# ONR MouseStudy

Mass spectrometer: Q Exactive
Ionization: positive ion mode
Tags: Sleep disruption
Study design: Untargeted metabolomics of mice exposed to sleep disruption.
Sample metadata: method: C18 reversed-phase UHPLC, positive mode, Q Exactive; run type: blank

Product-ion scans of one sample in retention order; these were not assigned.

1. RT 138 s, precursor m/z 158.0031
               MZ RelativeIntensity
-----------------------------------
          55.9349               310
          72.9374                60
          78.9972                80
          88.9685                75
          90.9477                74
          90.9767                30
          97.0077               351
         106.9920               440
         107.9506                59
         125.0026               999
         125.9609                86
         128.9508               390
         135.9453               175
         146.9613               250
         153.9559               137

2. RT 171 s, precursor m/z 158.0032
               MZ RelativeIntensity
-----------------------------------
          55.9349               289
          72.0812                52
          72.9374                53
          78.9971                84
          88.9686                68
          90.9477                67
          90.9767                39
          97.0077               352
          98.0965                33
         106.9920               413
         107.9504                51
         125.0026               999
         125.9611                84
         128.9508               356
         135.9453               158
         146.9613               210
         153.9559               129

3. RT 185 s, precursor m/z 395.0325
               MZ RelativeIntensity
-----------------------------------
         349.0284                75
         352.0153                67
         355.0466               104
         367.0385               819
         368.0414               143
         370.0253                95
         385.0495               999
         386.0531               155

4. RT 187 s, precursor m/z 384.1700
               MZ RelativeIntensity
-----------------------------------
          74.0968               903
          75.1000                34
         108.0447                33
         156.0117               177
         156.0768               299
         245.1035                85
         311.0802               999
         312.0826               134

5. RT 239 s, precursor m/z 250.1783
               MZ RelativeIntensity
-----------------------------------
          59.0496                83
          93.0701                45
         124.0869                51
         149.0598               908
         151.9346                41
         205.1225               999
         233.1172               842
         250.1777               751

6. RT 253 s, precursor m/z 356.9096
               MZ RelativeIntensity
-----------------------------------
          80.0271                41
          80.9479                47
          88.0797                41
          90.9767               999
         144.1120                41
         220.9347               675
         288.9214               338

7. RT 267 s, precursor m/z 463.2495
               MZ RelativeIntensity
-----------------------------------
          70.0874                36
          75.9657                37
         128.9532                51
         209.1073                66
         279.1470                57
         280.1572               104
         388.8407                52
         447.2141                73
         448.2233               256
         449.2291               257
         463.2499               999

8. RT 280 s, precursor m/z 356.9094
               MZ RelativeIntensity
-----------------------------------
          65.9802                34
          90.9767               999
         107.1340                32
         159.8335                38
         169.1318                35
         220.9349               620
         261.7526                38
         288.9214               208

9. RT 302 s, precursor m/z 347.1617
               MZ RelativeIntensity
-----------------------------------
          51.0254                27
          60.0451                32
          80.9480               184
          90.9767               180
         136.9850                34
         347.1609               999

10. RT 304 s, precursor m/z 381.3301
               MZ RelativeIntensity
-----------------------------------
          60.0656                24
          82.9448                27
          87.0444                28
          90.9767               113
         129.0477               192
         145.0429               159
         145.8122                27
         237.2481                30
         267.2446                33
         381.3293               999
